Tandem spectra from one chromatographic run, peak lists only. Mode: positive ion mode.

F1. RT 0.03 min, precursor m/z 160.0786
- very strong [over 50%]: 113.9636
- strong [20 to 50%]: 97.9687; 118.0317
- medium [5 to 20%]: 56.9424; 72.9371; 75.0260; 92.0525; 127.9793; 141.9585
- weak [up to 5%]: 55.9345; 74.0420; 74.9526; 90.9475; 93.0364; 95.0853; 96.9607; 101.0597; 114.0914; 114.9652; 115.1542; 117.0719; 117.9593; 118.9427; 128.9504; 131.9747; 133.0647; 136.0424

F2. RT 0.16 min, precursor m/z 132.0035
- very strong [over 50%]: 72.9370; 113.9634
- strong [20 to 50%]: 88.0040; 115.9638; 117.9592
- medium [5 to 20%]: 73.0647; 75.0259; 78.9987; 79.9964; 89.0017; 90.9477; 127.9792
- weak [up to 5%]: 83.9964; 84.9941; 86.0066; 86.0597; 86.9524; 87.0439; 91.0541; 95.0118; 98.9611; 105.0696; 114.9655; 115.1507; 127.9640

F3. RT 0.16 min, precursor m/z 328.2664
- very strong [over 50%]: 75.0260; 98.9841; 246.8621
- strong [20 to 50%]: 190.8718; 208.8829; 218.8671; 236.8772; 264.8726
- medium [5 to 20%]: 117.0728; 172.8621; 286.2191
- weak [up to 5%]: 51.0277; 70.9734; 93.0365; 95.8617; 107.0524; 192.9245; 245.8661; 250.8935; 252.7964; 263.8781; 304.2313

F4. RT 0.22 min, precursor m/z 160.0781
- very strong [over 50%]: 113.9636
- strong [20 to 50%]: 97.9687
- medium [5 to 20%]: 56.9425; 72.9371; 75.0260; 92.0525; 118.0318; 127.9792; 141.9585
- weak [up to 5%]: 74.0420; 74.9527; 90.9477; 93.0365; 95.0855; 101.0595; 114.0913; 114.9652; 131.9740; 133.0646; 136.0425

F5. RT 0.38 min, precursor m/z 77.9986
- very strong [over 50%]: 63.9978
- strong [20 to 50%]: 61.0108
- medium [5 to 20%]: 62.0184
- weak [up to 5%]: 62.9900

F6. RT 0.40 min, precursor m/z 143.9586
- very strong [over 50%]: 84.9596; 103.9555
- strong [20 to 50%]: 102.9344; 121.9663; 122.0192
- medium [5 to 20%]: 61.0074; 62.9292; 70.0125; 101.9254; 104.0087; 104.9916; 106.0403
- weak [up to 5%]: 55.0544; 73.9792; 79.0178; 79.8732; 81.0698; 81.9936; 81.9978; 85.9455; 97.1013; 98.0604; 98.9928; 101.9314; 102.0134; 102.9865; 105.0454; 106.0469; 113.9636; 126.9725

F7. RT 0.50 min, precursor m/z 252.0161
- very strong [over 50%]: 120.0569; 149.0232
- strong [20 to 50%]: 113.9637; 189.0211; 212.0359
- medium [5 to 20%]: 101.0595; 105.0336; 115.9589; 121.0603; 150.0264; 163.0753; 192.9618; 207.0320
- weak [up to 5%]: 69.9645; 75.0587; 104.8745; 107.0842; 116.9636; 187.0060; 191.1100; 194.9410

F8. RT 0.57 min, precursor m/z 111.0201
- very strong [over 50%]: 70.0125; 72.9369; 77.9985; 78.9986; 87.0037; 88.0040
- strong [20 to 50%]: 56.9649; 61.0073; 68.9932; 79.9963; 90.9473; 103.0079; 103.0138; 104.0371; 105.0756; 106.1229; 106.1299

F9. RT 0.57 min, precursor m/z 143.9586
- very strong [over 50%]: 84.9595
- strong [20 to 50%]: 102.9340; 103.9553; 104.9920
- medium [5 to 20%]: 81.9996; 85.9452; 88.0832; 104.0086; 121.9657; 122.0189
- weak [up to 5%]: 55.0544; 70.0122; 75.8781; 83.0853; 97.1006; 99.9602; 100.9341; 101.9258; 102.9857; 105.0461; 106.0959; 107.1139; 108.9611; 113.9635; 126.9718

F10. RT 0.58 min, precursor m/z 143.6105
- very strong [over 50%]: 84.9595
- medium [5 to 20%]: 97.1009
- weak [up to 5%]: 55.0545; 70.0126; 79.0175; 83.0489; 84.9372; 98.0598; 102.0129; 125.0592; 125.0959; 141.9835

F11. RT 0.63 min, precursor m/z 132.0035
- very strong [over 50%]: 72.9370; 113.9635
- medium [5 to 20%]: 78.9988; 88.0041; 90.9475; 115.9638; 117.9593
- weak [up to 5%]: 73.0646; 73.9374; 75.0260; 79.9965; 83.9965; 86.9526; 87.0439; 89.0018; 95.0118; 98.9613; 104.9632; 114.9648; 127.9792

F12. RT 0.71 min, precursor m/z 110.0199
- very strong [over 50%]: 72.9370; 77.9986; 87.0039
- strong [20 to 50%]: 61.0074; 68.9934; 70.0125; 78.9988; 88.0041; 90.9475
- medium [5 to 20%]: 56.9650; 79.0177; 82.9964; 85.0065; 94.0116; 97.9684; 98.9613
- weak [up to 5%]: 67.0540; 69.0696; 70.9416; 71.9400; 73.9374; 81.0331; 83.9966; 86.0062; 89.0017; 93.0698; 95.0120; 96.9611; 97.0096; 97.9533

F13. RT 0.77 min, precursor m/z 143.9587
- very strong [over 50%]: 84.9596
- strong [20 to 50%]: 103.9554
- medium [5 to 20%]: 85.9453; 97.1012; 104.0085; 121.9661; 122.0191; 126.9719
- weak [up to 5%]: 55.0545; 61.0074; 62.9293; 67.9349; 69.0333; 69.0698; 70.0126; 71.0491; 79.0540; 81.0698; 83.0853; 84.9372; 85.0646; 97.0648; 98.0599; 98.9613; 100.9568; 102.0130; 102.9544; 107.0854; 108.9614; 113.9636; 124.9563; 125.0958; 125.9642; 126.9556; 131.9620

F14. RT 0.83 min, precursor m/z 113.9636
- very strong [over 50%]: 72.9370
- strong [20 to 50%]: 101.1213
- medium [5 to 20%]: 68.8836; 70.0063; 71.0759

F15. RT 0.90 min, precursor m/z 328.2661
- very strong [over 50%]: 75.0260; 98.9839; 218.8669; 246.8619
- strong [20 to 50%]: 190.8716; 208.8826; 236.8769; 264.8722
- medium [5 to 20%]: 84.9595; 117.0729; 172.8621; 214.9169; 286.2192
- weak [up to 5%]: 51.0311; 89.0418; 93.0364; 174.9001; 182.8278; 186.9223; 193.0555; 193.0727; 226.8937; 245.8656; 263.8765; 292.0698; 304.2289

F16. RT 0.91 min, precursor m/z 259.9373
- very strong [over 50%]: 173.0482; 191.0587; 219.0536
- medium [5 to 20%]: 84.9595; 129.0222; 147.0327; 200.9367; 219.8974
- weak [up to 5%]: 56.9650; 84.9958; 115.0061; 145.0173; 162.9688; 171.0102; 174.0518; 190.9442; 199.9415; 201.0255; 205.0746; 208.9548; 209.0708; 214.9183; 217.9519; 218.9112; 218.9427; 220.0574; 236.9497; 237.0639; 237.9091

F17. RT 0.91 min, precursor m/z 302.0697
- very strong [over 50%]: 84.9595; 214.9172; 218.9100; 219.8969; 220.9345
- strong [20 to 50%]: 186.9226; 190.9146; 198.8899; 220.8626; 237.9073; 238.9459
- medium [5 to 20%]: 130.9835; 158.9278; 162.9200; 197.0846; 201.0259; 202.8945; 215.0961; 215.9034; 216.9016; 218.9393; 232.9273; 233.1057; 233.9133; 236.9215; 251.8834; 251.9224
- weak [up to 5%]: 56.0084; 78.9277; 98.0294; 151.9843

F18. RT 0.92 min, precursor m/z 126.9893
- very strong [over 50%]: 84.9595
- medium [5 to 20%]: 56.9650; 68.9821; 82.0135; 82.0175; 96.0330; 110.0085
- weak [up to 5%]: 67.9350; 73.0121; 75.0096; 80.9926; 81.0698; 85.9629; 86.9556; 86.9926; 87.0278; 91.0227; 99.0031; 100.0242; 100.9908; 105.0383; 109.1011; 110.9754

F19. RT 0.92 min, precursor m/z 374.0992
- very strong [over 50%]: 73.0467; 214.9171
- strong [20 to 50%]: 75.0437; 287.0071
- medium [5 to 20%]: 74.0461; 74.0499; 84.9594; 91.0573; 186.9213; 232.9285; 270.9768; 285.0083; 286.0101
- weak [up to 5%]: 55.9127; 67.0534; 80.9471; 114.0572; 158.9286

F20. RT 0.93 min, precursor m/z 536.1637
- very strong [over 50%]: 149.0447; 214.9170; 281.0503
- strong [20 to 50%]: 299.0609
- medium [5 to 20%]: 52.0389; 73.0470; 101.8530; 104.9512; 173.9922; 216.0728; 217.8956; 221.0840; 232.9272; 244.7659; 260.8734; 261.0548; 281.0247; 285.2186; 286.8709

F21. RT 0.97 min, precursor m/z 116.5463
- very strong [over 50%]: 56.9650
- medium [5 to 20%]: 70.9803; 73.0121; 75.0259; 82.0174; 88.0757; 91.0227; 100.9908
- weak [up to 5%]: 54.9321; 54.9347; 55.9351; 58.0231; 59.0492; 70.0649; 72.0805; 96.0329

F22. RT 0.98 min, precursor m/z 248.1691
- very strong [over 50%]: 161.0959; 174.8999
- strong [20 to 50%]: 84.9596; 118.0776; 188.9177; 202.8946
- medium [5 to 20%]: 159.0678; 161.0122; 179.0648; 180.0737; 192.9102; 206.9170; 224.9275; 230.8898
- weak [up to 5%]: 59.0490; 114.0911; 124.9908; 137.9628; 144.9949; 146.0600; 156.8896; 160.1245; 160.9229; 165.0683; 171.0692; 176.1201; 190.9437; 203.0374; 203.0597; 223.0923; 231.0903

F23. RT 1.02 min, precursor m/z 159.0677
- very strong [over 50%]: 97.9686; 113.9636
- strong [20 to 50%]: 159.0676
- medium [5 to 20%]: 56.9424; 72.9371; 75.0259; 90.9765; 118.0316; 141.9585; 150.0625
- weak [up to 5%]: 55.9345; 74.9526; 92.0528; 96.9608; 96.9717; 100.0757; 111.9680; 117.9343; 117.9593; 127.9791; 128.9506; 131.0729; 131.9740; 141.0569

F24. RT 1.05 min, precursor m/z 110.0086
- very strong [over 50%]: 56.9650; 61.0074; 70.0125
- strong [20 to 50%]: 79.0177
- medium [5 to 20%]: 61.9419; 68.8848; 68.8899; 70.9803; 72.9369; 77.0201; 77.9986; 86.0254; 87.0038
- weak [up to 5%]: 60.0894; 61.9461; 88.0041

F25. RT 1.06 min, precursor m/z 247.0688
- very strong [over 50%]: 188.0315; 247.0681
- strong [20 to 50%]: 82.0261; 133.0315; 178.0454
- medium [5 to 20%]: 104.1066; 111.1359; 114.9147; 144.8614; 195.0446; 206.9178; 207.7629
- weak [up to 5%]: 85.9887

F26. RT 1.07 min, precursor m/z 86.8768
- very strong [over 50%]: 86.8767
- medium [5 to 20%]: 80.9137; 80.9187; 83.0759; 83.0815

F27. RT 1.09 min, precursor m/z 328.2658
- very strong [over 50%]: 75.0259; 98.9840
- strong [20 to 50%]: 176.0703
- medium [5 to 20%]: 93.0364; 117.0729; 177.0744; 193.0966; 246.8633; 286.2189
- weak [up to 5%]: 51.9287; 68.0314; 78.1010; 186.9355; 202.8669; 208.8825; 211.0435; 236.8786; 244.7327

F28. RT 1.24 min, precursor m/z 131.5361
- very strong [over 50%]: 85.0839
- strong [20 to 50%]: 84.0807
- weak [up to 5%]: 86.0598; 86.0872

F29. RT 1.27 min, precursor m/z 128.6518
- very strong [over 50%]: 84.0807
- strong [20 to 50%]: 83.0604
- weak [up to 5%]: 80.0940

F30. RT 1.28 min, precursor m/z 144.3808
- very strong [over 50%]: 98.0963
- medium [5 to 20%]: 99.0995
- weak [up to 5%]: 84.0806; 84.9595

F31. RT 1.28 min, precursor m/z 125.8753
- very strong [over 50%]: 100.3903; 123.3494
- strong [20 to 50%]: 63.6188

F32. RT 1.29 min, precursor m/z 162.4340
- very strong [over 50%]: 58.0652; 80.0061; 84.9591

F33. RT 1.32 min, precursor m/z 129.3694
- very strong [over 50%]: 84.0806
- medium [5 to 20%]: 81.8776
- weak [up to 5%]: 73.8858; 77.0663; 79.0770; 81.8828; 87.9482; 87.9540; 92.9603; 118.0306; 121.8590; 125.8675

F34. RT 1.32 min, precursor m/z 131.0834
- very strong [over 50%]: 84.0807
- medium [5 to 20%]: 85.0840

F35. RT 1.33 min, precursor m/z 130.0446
- very strong [over 50%]: 84.0806
- medium [5 to 20%]: 85.0839
- weak [up to 5%]: 81.8710; 81.8782; 81.8856; 87.9470; 87.9595; 125.8543; 125.8680

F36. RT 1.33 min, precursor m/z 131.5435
- very strong [over 50%]: 85.0840
- strong [20 to 50%]: 84.0807
- weak [up to 5%]: 86.0872

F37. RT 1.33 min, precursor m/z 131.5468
- very strong [over 50%]: 85.0839
- strong [20 to 50%]: 84.0807
- weak [up to 5%]: 86.0873

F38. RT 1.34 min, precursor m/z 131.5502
- very strong [over 50%]: 85.0840
- strong [20 to 50%]: 84.0807
- weak [up to 5%]: 86.0873

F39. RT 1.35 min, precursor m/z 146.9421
- very strong [over 50%]: 100.0754
- medium [5 to 20%]: 82.0649; 101.0788
- weak [up to 5%]: 83.0683; 84.0443; 128.0701; 146.9408

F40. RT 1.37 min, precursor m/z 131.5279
- very strong [over 50%]: 85.0839
- strong [20 to 50%]: 84.0806
- weak [up to 5%]: 86.0873

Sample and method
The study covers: Aspergillaceae sp., Meruliaceae sp.
Acquired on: Q Exactive Plus
This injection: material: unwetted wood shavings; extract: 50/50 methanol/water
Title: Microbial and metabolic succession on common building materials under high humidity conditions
